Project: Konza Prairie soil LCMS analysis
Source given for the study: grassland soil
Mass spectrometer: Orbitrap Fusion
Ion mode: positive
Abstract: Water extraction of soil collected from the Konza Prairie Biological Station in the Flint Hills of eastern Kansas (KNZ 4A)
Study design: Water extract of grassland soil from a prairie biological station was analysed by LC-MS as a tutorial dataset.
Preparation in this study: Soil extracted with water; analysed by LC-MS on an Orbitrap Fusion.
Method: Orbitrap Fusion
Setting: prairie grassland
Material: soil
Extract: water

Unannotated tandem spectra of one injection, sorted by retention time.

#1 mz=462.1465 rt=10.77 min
strong (>30%): 341.043 358.870
medium (5-30%): 72.890 148.950 166.968 224.962 324.991 429.046

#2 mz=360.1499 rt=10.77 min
strong (>30%): 84.875 126.946 144.960
medium (5-30%): 68.880 90.952 96.966 108.946 162.968
weak (<5%): 98.894

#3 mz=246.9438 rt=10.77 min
strong (>30%): 83.960 158.822 186.943
medium (5-30%): 86.091 100.966 102.876 120.936 129.056 130.039 130.975 132.029 140.158 141.034 145.119 154.848 183.004 184.935 188.065 189.039 191.081 201.059 204.857 210.948 214.980 218.939 229.136 232.997
weak (<5%): 184.233

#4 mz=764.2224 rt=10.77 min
strong (>30%): 108.914 260.919
medium (5-30%): 127.011 163.134 224.988 242.929 386.985 404.992

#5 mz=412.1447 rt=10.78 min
strong (>30%): 96.011 138.002 172.020 214.009
medium (5-30%): 140.019 154.994 168.046 181.823 246.026
weak (<5%): 97.026 108.954 307.067

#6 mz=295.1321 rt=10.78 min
strong (>30%): 116.024 117.990 119.015 129.938 143.911 153.040 158.910 159.965 161.901 171.051 186.813 204.885 215.044 232.971
medium (5-30%): 59.910 75.934 84.050 88.965 111.104 112.064 133.050 151.819 170.176 176.953 213.075 216.991 218.064 222.969

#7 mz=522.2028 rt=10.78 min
strong (>30%): 85.052 126.895 144.950 162.971
medium (5-30%): 72.980 91.037 103.027 148.979 162.211 294.343 302.019 325.302 384.701 400.916 418.852 446.943
weak (<5%): 255.001 321.995 349.990 354.766

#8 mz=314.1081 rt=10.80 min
strong (>30%): 84.869 88.906 90.938
medium (5-30%): 60.905 72.952 92.061 96.973 98.982 114.957 126.869 134.995 145.013 148.887 149.943 158.911 210.953 222.120 225.146 238.051 281.962 300.105
weak (<5%): 95.969 185.097 207.074 236.081 286.217

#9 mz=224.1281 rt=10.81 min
strong (>30%): 92.987 120.970 164.928
medium (5-30%): 59.926 79.010 91.103 102.962 118.980 120.144
weak (<5%): 104.944

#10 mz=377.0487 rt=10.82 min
strong (>30%): 198.879 214.865 232.765 242.956 286.904 318.000
medium (5-30%): 170.000 184.954 186.887 197.082 200.953 203.067 204.890 213.093 215.913 225.055 226.992 229.087 230.952 234.189 240.985 268.953 270.895 271.974 313.098 315.003 317.008 330.990

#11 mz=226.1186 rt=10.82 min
strong (>30%): 82.896
medium (5-30%): 83.943 93.070 111.081 120.914 129.058 166.056 180.120 189.975 209.174
weak (<5%): 109.983 132.893 163.998 166.897 198.124

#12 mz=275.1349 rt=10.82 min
strong (>30%): 82.906 83.918 129.927 257.099
medium (5-30%): 69.980 101.046 128.090 128.941 139.073 147.024 162.016 167.035 195.097 211.139 212.069 214.124 222.932 231.107 240.105 241.059 258.138
weak (<5%): 142.915 213.124 232.169

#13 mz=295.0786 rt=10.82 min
strong (>30%): 116.015 117.993 118.994 129.935 143.930 153.043 158.888 161.905 171.099 176.931 186.849 204.821 215.042 233.037
medium (5-30%): 59.965 84.064 111.027 112.057 132.969 152.074 159.885 170.186 177.969 213.051 216.904 218.047 218.969 222.806

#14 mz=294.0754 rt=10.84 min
strong (>30%): 111.006 117.991 152.101 170.042 214.163 231.995
medium (5-30%): 82.919 100.017 136.999
weak (<5%): 250.002

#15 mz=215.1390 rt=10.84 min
strong (>30%): 69.931 71.974 115.974
medium (5-30%): 54.920

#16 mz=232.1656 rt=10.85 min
strong (>30%): 98.031 201.021
medium (5-30%): 59.907 69.973 114.004 116.045 156.972 172.952

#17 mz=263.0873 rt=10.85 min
strong (>30%): 87.969 101.904 130.011 135.948 147.905 157.973 158.863 184.899 202.845 203.946 216.950
medium (5-30%): 59.931 84.928 102.949 120.992 138.966 140.970 157.164 163.925 166.912 170.990 176.875 181.062 185.923 186.923 189.019 199.161 204.828

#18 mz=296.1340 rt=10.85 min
strong (>30%): 125.908 137.981
medium (5-30%): 84.024 118.010 143.968 152.079 167.948 170.131
weak (<5%): 59.963 97.925 185.968 204.064 214.071

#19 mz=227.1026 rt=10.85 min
strong (>30%): 84.020 115.992
medium (5-30%): 56.909 66.884 69.065 71.012 82.917 96.982 102.922 107.105 121.044 123.063 127.925 134.908 139.061 162.973 181.024
weak (<5%): 93.010 104.959 118.994 166.991 209.186

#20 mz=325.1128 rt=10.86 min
strong (>30%): 158.888
medium (5-30%): 80.886 84.904 102.924 112.042 115.886 126.997 130.888 161.007 167.865 175.206 193.943 197.207 204.905 207.033 214.186 214.954 216.801 223.021 226.937 232.900 236.874 281.263 293.125 294.959
weak (<5%): 74.015 224.966 247.066

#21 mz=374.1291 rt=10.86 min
strong (>30%): 84.898 126.930 144.879 280.139
medium (5-30%): 61.894 87.055 97.084 99.038 112.874 162.996 168.864 176.833 226.167 239.055 244.962 256.054 258.158 259.094 266.953 284.160 285.070 285.877 287.862 296.070 298.044 314.107 341.849 356.275

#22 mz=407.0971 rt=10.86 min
strong (>30%): 181.986 197.960 199.773 204.781 319.711
medium (5-30%): 156.038 184.230 194.005 212.039 218.844 222.978 227.912 230.086 232.128 262.808 269.303 270.785 271.884 276.912 282.812 289.109 293.804 302.859 306.751 310.997 316.080 318.769 342.942

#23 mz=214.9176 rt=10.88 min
strong (>30%): 71.977 115.986
medium (5-30%): 69.951

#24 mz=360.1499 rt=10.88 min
strong (>30%): 84.913 127.032 144.855
medium (5-30%): 96.910
weak (<5%): 99.012 109.048 162.900

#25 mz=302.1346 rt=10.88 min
strong (>30%): 69.923 185.050 187.044
medium (5-30%): 88.028 125.068 127.005 167.083 169.088 195.055 196.107 197.015 225.018 231.030 267.024
weak (<5%): 141.149 213.038

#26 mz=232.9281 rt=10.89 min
strong (>30%): 202.024
medium (5-30%): 59.987 69.877 97.950 98.939 114.031 114.993 115.997 117.059 158.063 158.907 173.049 174.089 176.893 186.928 201.208 214.927
weak (<5%): 70.934 146.973 156.874

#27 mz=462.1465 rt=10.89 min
strong (>30%): 340.963 358.884
medium (5-30%): 72.974 90.970 149.063 166.873 222.994 224.975 325.089
weak (<5%): 342.977 361.814 429.070

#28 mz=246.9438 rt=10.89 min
strong (>30%): 84.889 102.934 145.049 186.896 204.958 214.830 232.811
medium (5-30%): 56.917 69.977 71.993 88.095 103.913 112.074 118.059 120.849 127.001 127.964 129.955 132.913 140.028 141.977 151.141 168.826 172.969 175.100 188.040 194.929 219.079

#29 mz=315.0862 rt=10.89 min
strong (>30%): 268.952
medium (5-30%): 84.958 90.969 97.063 157.002 157.891 160.077 167.861 185.927 203.047 203.960 207.063 220.977 223.040 224.883 226.002 227.078 235.107 242.961 251.117 252.050 253.086 255.199 270.076 271.070 283.060 286.836 297.084

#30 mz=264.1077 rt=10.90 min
strong (>30%): 84.901 101.935 158.820
medium (5-30%): 70.900 88.903 94.024 128.981 130.060 131.016 143.947 148.049 156.184 156.947 159.997 160.966 176.904 182.030 186.190 187.126 188.067 190.082 204.060 204.992 217.859 229.177 245.996 250.000
weak (<5%): 194.801
